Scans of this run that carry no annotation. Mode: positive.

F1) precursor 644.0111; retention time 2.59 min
m/z | 644.0089 | 602.0240 | 344.2216 | 343.2157 | 341.1969 | 340.1872 | 339.1823 | 337.1660 | 328.2215 | 328.1871 | 327.2179 | 327.1841 | 326.2034 | 325.2011
Int. | 41 | 28 | 11 | 43 | 47 | 15 | 27 | 11 | 27 | 10 | 100 | 11 | 14 | 53

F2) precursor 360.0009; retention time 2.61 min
m/z | 358.1970 | 357.1960 | 255.1913 | 185.1091 | 183.0977 | 175.0886 | 171.0929 | 159.0911 | 145.0735 | 143.0593 | 135.0890 | 133.0739 | 119.0535 | 105.0358
Int. | 100 | 69 | 51 | 54 | 55 | 32 | 57 | 45 | 45 | 45 | 35 | 30 | 36 | 34

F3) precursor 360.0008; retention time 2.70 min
m/z | 358.1982 | 357.1947 | 299.1882 | 253.1807 | 225.1077 | 213.1079 | 211.1274 | 169.0774 | 160.0938 | 159.0942 | 157.0753 | 145.0730 | 133.0736 | 105.0376
Int. | 35 | 100 | 30 | 39 | 31 | 27 | 35 | 44 | 27 | 55 | 36 | 70 | 45 | 36

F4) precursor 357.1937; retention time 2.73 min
m/z | 357.1930 | 355.2128 | 355.1780 | 233.0968 | 211.1267 | 197.1100 | 183.0943 | 173.1091 | 147.0498 | 143.0632 | 142.0477 | 131.0575 | 121.0708 | 105.0382
Int. | 100 | 10 | 16 | 5 | 4 | 6 | 4 | 5 | 6 | 6 | 5 | 7 | 6 | 5

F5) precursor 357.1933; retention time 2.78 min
m/z | 357.1926 | 355.2132 | 355.1757 | 233.0929 | 195.0974 | 185.1074 | 159.0920 | 157.0753 | 145.0729 | 143.0594 | 133.0734 | 121.0729 | 119.0536 | 105.0387
Int. | 100 | 6 | 10 | 3 | 3 | 3 | 4 | 5 | 8 | 5 | 4 | 3 | 6 | 6

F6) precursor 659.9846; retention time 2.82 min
m/z | 622.0207 | 357.1934 | 356.1776 | 355.1761 | 345.2289 | 344.2177 | 343.2139 | 343.1733 | 342.2031 | 341.1993 | 340.1842 | 339.1824 | 327.2148 | 325.1993
Int. | 9 | 17 | 14 | 25 | 19 | 13 | 60 | 11 | 17 | 100 | 23 | 75 | 14 | 9

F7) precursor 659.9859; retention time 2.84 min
m/z | 357.1888 | 356.1834 | 355.1760 | 346.2289 | 345.2318 | 344.2150 | 343.2152 | 342.2007 | 341.1964 | 340.1843 | 339.1818 | 337.1707 | 327.2140 | 325.2066
Int. | 13 | 8 | 12 | 8 | 23 | 10 | 70 | 16 | 100 | 20 | 66 | 9 | 8 | 7

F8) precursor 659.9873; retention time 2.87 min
m/z | 358.1995 | 357.1910 | 355.2100 | 355.1755 | 345.2303 | 344.2166 | 343.2124 | 343.1720 | 342.2025 | 341.1991 | 340.1827 | 339.1842 | 327.2092 | 325.2014
Int. | 8 | 7 | 5 | 12 | 16 | 12 | 51 | 5 | 19 | 100 | 16 | 48 | 10 | 4

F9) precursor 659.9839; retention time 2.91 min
m/z | 361.2289 | 359.2073 | 357.1911 | 355.2190 | 355.1815 | 345.2287 | 344.2183 | 343.2130 | 342.2024 | 341.1983 | 340.1843 | 339.1836 | 327.2196 | 325.2027
Int. | 22 | 17 | 17 | 13 | 16 | 11 | 12 | 58 | 24 | 100 | 18 | 87 | 25 | 16

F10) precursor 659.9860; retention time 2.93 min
m/z | 602.0190 | 361.2294 | 357.1960 | 355.1765 | 345.2294 | 344.2173 | 343.2130 | 342.1987 | 341.1993 | 340.1899 | 339.1813 | 337.1650 | 327.2177 | 325.2025
Int. | 11 | 10 | 22 | 19 | 26 | 11 | 70 | 28 | 100 | 20 | 60 | 15 | 30 | 11

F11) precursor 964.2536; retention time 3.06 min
m/z | 646.0092 | 645.0132 | 644.0091 | 359.2085 | 346.2371 | 345.2278 | 344.2167 | 343.2136 | 342.2007 | 341.1960 | 340.1886 | 339.1825 | 327.2158 | 325.2046
Int. | 2 | 8 | 32 | 3 | 3 | 8 | 17 | 100 | 7 | 21 | 6 | 23 | 2 | 6

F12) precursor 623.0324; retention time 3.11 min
m/z | 623.0320 | 558.0142 | 541.0052 | 540.0037 | 477.9853 | 475.9893 | 457.9785 | 455.9824 | 415.9663 | 413.9692 | 393.9621 | 351.9495 | 331.9427 | 289.9296
Int. | 100 | 27 | 11 | 85 | 32 | 19 | 6 | 17 | 12 | 12 | 21 | 7 | 9 | 6

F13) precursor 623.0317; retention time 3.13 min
m/z | 623.0324 | 558.0156 | 541.0048 | 540.0034 | 477.9840 | 475.9886 | 457.9795 | 455.9822 | 415.9667 | 413.9693 | 393.9623 | 351.9500 | 331.9430 | 289.9301
Int. | 100 | 28 | 9 | 87 | 33 | 19 | 5 | 18 | 13 | 12 | 18 | 9 | 12 | 6

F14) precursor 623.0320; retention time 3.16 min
m/z | 623.0320 | 558.0151 | 541.0059 | 540.0042 | 477.9855 | 475.9888 | 457.9784 | 455.9825 | 415.9661 | 413.9691 | 393.9632 | 351.9499 | 331.9432 | 289.9294
Int. | 100 | 28 | 9 | 84 | 31 | 18 | 5 | 16 | 12 | 12 | 18 | 6 | 10 | 5

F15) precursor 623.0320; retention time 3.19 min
m/z | 623.0311 | 558.0144 | 541.0050 | 540.0035 | 477.9846 | 475.9889 | 457.9783 | 455.9820 | 415.9656 | 413.9694 | 393.9625 | 351.9498 | 331.9429 | 289.9299
Int. | 100 | 30 | 10 | 84 | 33 | 17 | 4 | 15 | 12 | 10 | 16 | 7 | 8 | 6

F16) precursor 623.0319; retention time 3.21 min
m/z | 623.0319 | 558.0148 | 541.0059 | 540.0031 | 477.9846 | 475.9893 | 457.9782 | 455.9826 | 415.9666 | 413.9702 | 393.9625 | 351.9500 | 331.9424 | 289.9302
Int. | 100 | 29 | 10 | 86 | 31 | 18 | 4 | 16 | 11 | 12 | 18 | 6 | 10 | 5

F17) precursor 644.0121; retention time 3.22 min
m/z | 644.0078 | 622.0179 | 602.0275 | 519.4986 | 343.2142 | 342.1965 | 341.1980 | 340.1862 | 339.1823 | 328.2228 | 327.2193 | 327.1876 | 326.2096 | 325.2021
Int. | 27 | 9 | 11 | 12 | 23 | 8 | 51 | 13 | 30 | 16 | 100 | 13 | 23 | 69

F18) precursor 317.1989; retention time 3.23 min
m/z | 173.1082 | 169.0770 | 161.0711 | 159.0915 | 157.0754 | 147.0905 | 145.0749 | 133.0721 | 131.0570 | 121.0712 | 119.0554 | 107.0537 | 105.0369 | 93.0362
Int. | 37 | 44 | 48 | 58 | 47 | 46 | 100 | 75 | 38 | 41 | 96 | 50 | 69 | 40

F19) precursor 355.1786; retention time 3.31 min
m/z | 355.1781 | 353.1619 | 312.9012 | 297.1294 | 285.1653 | 159.0904 | 155.0570 | 147.0884 | 145.0764 | 135.0546 | 133.0711 | 109.0357 | 107.0534 | 105.0374
Int. | 100 | 7 | 9 | 13 | 11 | 12 | 7 | 7 | 10 | 7 | 7 | 15 | 8 | 8

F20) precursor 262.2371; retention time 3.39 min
m/z | 262.2360 | 175.1228 | 161.1086 | 147.0898 | 135.0892 | 133.0738 | 123.0895 | 119.0535 | 109.0689 | 107.0536 | 105.0378 | 95.0514 | 91.0210 | 81.0330
Int. | 100 | 13 | 31 | 14 | 14 | 19 | 16 | 22 | 16 | 24 | 26 | 20 | 13 | 26

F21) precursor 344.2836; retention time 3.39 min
m/z | 342.2039 | 285.2079 | 267.1966 | 159.0909 | 155.0590 | 149.1059 | 149.0697 | 147.0897 | 145.0757 | 133.0739 | 107.0524 | 106.0445 | 105.0394 | 91.0193
Int. | 80 | 100 | 45 | 67 | 49 | 55 | 53 | 46 | 68 | 64 | 73 | 46 | 62 | 63

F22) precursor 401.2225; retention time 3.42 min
m/z | 401.2210 | 399.2050 | 359.1808 | 344.2146 | 343.2126 | 342.1960 | 341.1980 | 339.1848 | 194.9125 | 133.9434 | 131.9454 | 115.9292 | 107.0532 | 74.8937
Int. | 100 | 15 | 3 | 4 | 13 | 5 | 19 | 5 | 3 | 5 | 3 | 5 | 3 | 3

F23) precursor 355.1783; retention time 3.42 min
m/z | 355.1793 | 353.1952 | 339.1874 | 329.1580 | 283.1487 | 230.1265 | 212.8934 | 175.1234 | 171.0918 | 161.0717 | 135.0513 | 109.0315 | 107.0521 | 93.0349
Int. | 100 | 8 | 12 | 9 | 8 | 11 | 8 | 10 | 18 | 9 | 8 | 9 | 9 | 15

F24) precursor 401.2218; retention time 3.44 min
m/z | 401.2211 | 399.2035 | 344.2220 | 344.1754 | 343.2118 | 342.1880 | 341.1955 | 339.1842 | 245.9237 | 240.0557 | 171.0926 | 133.9427 | 115.9286 | 84.9239
Int. | 100 | 4 | 1 | 2 | 12 | 2 | 20 | 6 | 2 | 1 | 2 | 4 | 3 | 2

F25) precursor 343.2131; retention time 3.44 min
m/z | 343.2156 | 341.2016 | 267.1953 | 211.1288 | 185.1113 | 161.1091 | 149.1032 | 145.0748 | 143.0563 | 135.0880 | 129.0426 | 107.0538 | 105.0389 | 93.0360
Int. | 100 | 41 | 8 | 10 | 9 | 9 | 12 | 9 | 12 | 9 | 12 | 18 | 17 | 14

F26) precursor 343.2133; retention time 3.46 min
m/z | 343.2135 | 341.1990 | 325.1995 | 211.1355 | 187.1265 | 185.1120 | 173.1072 | 155.0600 | 147.0891 | 145.0743 | 143.0587 | 133.0751 | 119.0531 | 95.0516
Int. | 100 | 49 | 12 | 7 | 7 | 7 | 11 | 10 | 23 | 6 | 6 | 8 | 13 | 7

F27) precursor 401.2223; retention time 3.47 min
m/z | 401.2203 | 399.2088 | 343.2168 | 342.2000 | 341.1948 | 339.1786 | 321.1648 | 183.1001 | 181.0816 | 171.0930 | 133.0741 | 115.9283 | 113.9339 | 93.0353
Int. | 100 | 13 | 12 | 8 | 25 | 8 | 5 | 5 | 5 | 10 | 6 | 9 | 5 | 5

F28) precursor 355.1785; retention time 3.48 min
m/z | 355.1782 | 353.1991 | 288.9095 | 213.0211 | 184.0996 | 183.0935 | 169.0824 | 157.0761 | 149.0672 | 148.0588 | 118.9852 | 117.0397 | 107.0517 | 81.0339
Int. | 100 | 13 | 11 | 12 | 11 | 16 | 16 | 15 | 14 | 11 | 11 | 9 | 13 | 11

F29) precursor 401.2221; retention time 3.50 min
m/z | 401.2214 | 399.2067 | 343.2124 | 342.2005 | 341.1968 | 340.1834 | 339.1805 | 201.1117 | 175.1235 | 147.0903 | 133.9431 | 115.9290 | 109.0331 | 105.0357
Int. | 100 | 11 | 7 | 3 | 16 | 2 | 4 | 3 | 3 | 5 | 4 | 4 | 2 | 3

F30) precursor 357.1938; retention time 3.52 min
m/z | 357.1927 | 355.2110 | 355.1764 | 341.1952 | 294.8889 | 224.9139 | 197.1107 | 195.0919 | 145.0745 | 133.0721 | 131.0567 | 129.0387 | 105.0378 | 95.0532
Int. | 100 | 16 | 50 | 12 | 9 | 8 | 14 | 8 | 11 | 14 | 11 | 11 | 10 | 9

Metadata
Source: Sarcophyton glaucum
Acquired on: maXis
Preparation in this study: Dried coral extracted with dichloromethane-methanol (1:1); internal standard added; reverse-phase C18 LC, ESI positive, maXis QTOF.
Material: soft coral tissue, dried
Latitude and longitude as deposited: 7.18 N, 134.36 E
Method: C18 reverse phase, ESI positive, maXis
Extract: dichloromethane-methanol (1:1)
Genotype: clade D
Dataset: Sarcophyton coral samples from Palau
Accession: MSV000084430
